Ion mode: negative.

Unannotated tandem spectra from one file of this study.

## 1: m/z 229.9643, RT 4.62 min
80.9168 999
185.9747 26
229.9645 179

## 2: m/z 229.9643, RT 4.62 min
80.9167 999
185.9748 54
229.9647 336

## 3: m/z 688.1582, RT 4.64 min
78.9187 93
80.9167 999
227.9670 34
229.9646 631

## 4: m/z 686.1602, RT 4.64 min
227.9668 999

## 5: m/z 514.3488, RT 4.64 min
72.0452 66
130.0875 233
242.1876 101
342.2034 124
514.3500 999

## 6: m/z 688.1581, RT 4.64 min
78.9187 36
80.9167 380
227.9668 53
228.9697 28
229.9647 999

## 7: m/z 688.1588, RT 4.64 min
78.9186 32
80.9167 353
227.9668 58
228.9694 28
229.9645 999

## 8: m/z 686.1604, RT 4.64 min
183.9768 22
227.9669 999
686.1628 20

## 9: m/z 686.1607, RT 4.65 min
183.9769 22
227.9670 999

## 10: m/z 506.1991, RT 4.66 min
117.0195 275
460.1958 999
506.2013 535

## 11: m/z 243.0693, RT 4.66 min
243.0691 999

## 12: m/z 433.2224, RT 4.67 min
431.2281 365
433.2227 999

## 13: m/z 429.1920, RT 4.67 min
429.1919 999

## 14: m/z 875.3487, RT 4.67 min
355.1548 999
356.1581 244
357.1600 31
373.1654 214
374.1685 50
417.1553 75
418.1585 17
419.1714 59
420.1743 15
439.1376 61
440.1404 12
447.2026 13
875.3487 101

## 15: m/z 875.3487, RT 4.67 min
117.0194 81
255.1393 155
267.1773 78
355.1555 999
373.1656 524
417.1541 327

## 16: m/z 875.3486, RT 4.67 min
117.0195 71
255.1395 168
267.1747 68
355.1553 999
373.1653 511
417.1543 301

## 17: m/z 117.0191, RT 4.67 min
117.0191 999

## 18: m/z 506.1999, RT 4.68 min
457.1870 999
458.1900 265
459.1924 50
503.1922 235
504.1955 64

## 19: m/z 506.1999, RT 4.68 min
460.1955 999
506.2014 647

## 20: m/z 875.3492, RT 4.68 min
117.0194 72
255.1390 166
267.1747 65
311.1656 60
355.1557 999
373.1656 529
417.1536 300

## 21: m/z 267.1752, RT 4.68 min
267.1752 999

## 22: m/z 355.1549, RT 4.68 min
267.1752 21
355.1548 999

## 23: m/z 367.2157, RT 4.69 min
367.2159 999

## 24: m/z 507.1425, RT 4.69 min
427.1370 224
439.1372 829
507.1387 999

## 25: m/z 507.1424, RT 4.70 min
461.2179 462
462.2228 160
465.2134 66
507.1425 999

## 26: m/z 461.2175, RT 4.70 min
329.2333 266
461.2175 999

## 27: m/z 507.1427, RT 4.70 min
439.1371 134
461.2180 84
507.1404 999

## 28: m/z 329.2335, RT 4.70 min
329.2335 999

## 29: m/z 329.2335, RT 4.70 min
99.0817 106
329.2350 999

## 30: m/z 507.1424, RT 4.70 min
139.0014 69
439.1362 186
461.2166 68
507.1391 999

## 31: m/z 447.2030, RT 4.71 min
123.0453 976
333.2080 999
361.2393 873

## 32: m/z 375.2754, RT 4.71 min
375.2754 999

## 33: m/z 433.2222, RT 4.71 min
78.9589 112
152.9956 398
329.2123 434
361.2383 842
433.2252 999

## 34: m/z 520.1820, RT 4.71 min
493.1633 999
494.1666 253
495.1599 303
496.1636 82
497.1658 13
520.1819 67

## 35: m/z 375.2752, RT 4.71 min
73.0293 222
375.2753 999

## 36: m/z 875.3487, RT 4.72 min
255.1391 114
355.1552 999
373.1640 99

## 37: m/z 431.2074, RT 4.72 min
431.2073 999

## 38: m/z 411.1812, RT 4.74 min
411.1815 999

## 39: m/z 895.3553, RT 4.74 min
293.1544 58
351.1970 227
369.2064 56
395.1869 184
439.1769 999

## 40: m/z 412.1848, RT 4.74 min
411.1815 999
412.1848 259

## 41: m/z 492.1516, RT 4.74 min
87.0087 999
88.0117 109
100.0164 48
302.1852 61
330.1795 72
362.2043 48
372.1907 83
390.2018 90
474.2231 66
492.1509 450

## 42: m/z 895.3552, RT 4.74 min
113.0248 90
237.1285 68
293.1546 66
351.1973 381
369.2078 158
395.1866 452
439.1769 999

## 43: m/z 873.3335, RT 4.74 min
411.1815 999
412.1848 259
413.1864 24
491.2292 860
492.2322 252
493.2340 50
873.3339 588

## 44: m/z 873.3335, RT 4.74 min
211.1493 105
225.1288 12
249.1652 13
251.1436 45
255.1389 143
265.1603 12
267.1753 54
281.1185 23
311.1655 51
355.1554 999
373.1632 155
417.1571 24

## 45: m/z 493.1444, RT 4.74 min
59.0137 140
87.0089 535
451.2357 256
493.1475 999

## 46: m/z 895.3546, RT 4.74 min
293.1537 49
351.1966 210
369.2076 55
395.1865 168
439.1766 999

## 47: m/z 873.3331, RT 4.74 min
211.1491 57
251.1446 30
255.1393 186
267.1752 98
311.1652 57
355.1556 999
373.1642 475
417.1551 275

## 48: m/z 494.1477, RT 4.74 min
426.9678 175
494.1502 999

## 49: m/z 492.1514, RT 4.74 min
87.0087 999
88.0118 150
100.0166 56
330.1781 82
344.1942 53
372.1902 102
390.2002 112
404.2159 54
474.2199 83
492.1506 517

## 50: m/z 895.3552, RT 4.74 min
411.1814 738
412.1849 215
413.1873 29
491.2292 999
492.2324 296
493.2343 47
873.3337 538
874.3368 288
875.3408 88
876.3441 21
895.3552 152

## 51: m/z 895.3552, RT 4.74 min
113.0247 31
237.1293 28
293.1557 48
295.1703 21
307.2083 23
351.1969 227
369.2067 51
395.1864 183
439.1770 999

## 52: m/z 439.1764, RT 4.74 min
113.0245 76
139.0015 88
157.0117 50
237.1291 70
293.1549 213
295.1699 65
307.2068 63
351.1970 850
369.2078 198
377.1342 44
395.1873 565
409.1291 59
427.1386 73
439.1811 999

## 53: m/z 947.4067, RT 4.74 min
87.0087 125
491.2291 999

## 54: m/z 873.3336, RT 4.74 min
211.1499 46
249.1655 10
251.1455 32
255.1394 195
267.1758 98
311.1662 60
355.1557 999
356.1578 12
373.1643 451
417.1551 286

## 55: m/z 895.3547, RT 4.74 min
113.0246 25
237.1280 23
293.1550 53
351.1964 199
369.2070 46
395.1860 183
439.1766 999

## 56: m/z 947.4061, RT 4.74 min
491.2287 999
492.2318 279
493.2335 57
873.3335 436
874.3370 226
875.3400 70
876.3413 16
895.3547 134
896.3576 69
897.3627 26
947.4063 121

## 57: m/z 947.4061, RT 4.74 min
87.0088 127
491.2283 999

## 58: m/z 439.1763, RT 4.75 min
113.0246 60
123.0816 36
139.0013 59
157.0117 41
237.1288 79
293.1548 175
295.1707 43
307.2063 51
351.1970 787
369.2074 179
395.1875 484
409.1269 43
427.1381 52
439.1801 999

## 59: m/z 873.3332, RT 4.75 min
209.2637 13
211.1495 105
237.1284 13
249.1651 12
251.1441 41
255.1394 153
265.1606 15
267.1755 64
281.1182 28
311.1657 52
355.1555 999
373.1622 158
373.2027 25
417.1527 27

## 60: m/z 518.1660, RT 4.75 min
61.9881 999
472.2091 25
518.1720 28

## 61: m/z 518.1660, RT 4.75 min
518.1668 999

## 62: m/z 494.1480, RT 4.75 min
426.9682 117
494.1504 999

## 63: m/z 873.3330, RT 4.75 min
211.1494 53
229.1600 13
251.1444 36
255.1392 197
265.1603 11
267.1756 104
311.1654 59
355.1554 999
373.1642 450
417.1548 296

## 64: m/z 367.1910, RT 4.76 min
367.1910 999

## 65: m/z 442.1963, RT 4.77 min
117.0194 190
298.1894 116
397.1296 119
442.1955 999

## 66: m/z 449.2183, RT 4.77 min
449.2183 999

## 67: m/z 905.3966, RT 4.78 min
449.2183 999
450.2215 287
451.2234 41
905.3973 64

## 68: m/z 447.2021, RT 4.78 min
281.1914 317
313.2177 246
343.1918 298
375.2180 171
447.1957 999

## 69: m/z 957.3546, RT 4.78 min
455.1743 999

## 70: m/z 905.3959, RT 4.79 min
449.2185 999

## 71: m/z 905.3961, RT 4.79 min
87.0087 104
449.2182 999

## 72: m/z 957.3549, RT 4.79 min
209.8389 999

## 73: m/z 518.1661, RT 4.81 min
491.1482 999
492.1516 275
493.1447 254
494.1484 82
495.1495 11
518.1661 120

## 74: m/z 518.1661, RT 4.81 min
518.1661 999

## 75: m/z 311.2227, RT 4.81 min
311.2226 999

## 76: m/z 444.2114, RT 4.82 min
67.0188 16
310.1536 47
354.1418 18
368.1948 22
370.1745 43
374.2060 15
382.2115 32
397.1291 48
398.1333 999
400.2201 16
412.1852 294
416.2167 37
426.1999 17
444.2099 573

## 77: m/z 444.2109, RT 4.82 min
443.2076 999
444.2109 287

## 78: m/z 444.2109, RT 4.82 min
254.1271 16
310.1528 46
354.1428 18
368.1946 28
370.1733 40
382.2107 28
397.1288 42
398.1327 999
400.2199 16
412.1847 328
416.2159 32
426.1996 16
444.2098 563

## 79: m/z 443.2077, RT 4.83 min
443.2076 999

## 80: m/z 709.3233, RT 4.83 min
209.1550 999
253.1449 736

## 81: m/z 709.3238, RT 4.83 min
209.1551 869
253.1450 999
709.3232 92

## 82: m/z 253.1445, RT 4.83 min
209.1549 999
253.1457 96

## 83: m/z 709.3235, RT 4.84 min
209.1548 833
253.1446 999
709.3233 70

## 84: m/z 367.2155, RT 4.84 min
367.2157 999

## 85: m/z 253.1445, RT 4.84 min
209.1550 999
253.1460 92

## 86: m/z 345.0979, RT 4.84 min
345.0978 999

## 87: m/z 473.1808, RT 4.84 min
117.0193 281
329.1760 199
373.1654 110
385.2028 133
473.1768 999

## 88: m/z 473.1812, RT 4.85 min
469.1858 200
473.1813 999

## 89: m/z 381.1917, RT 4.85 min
381.1918 999

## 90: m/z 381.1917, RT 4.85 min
99.0089 999
381.1916 33

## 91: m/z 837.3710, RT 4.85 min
837.3706 999
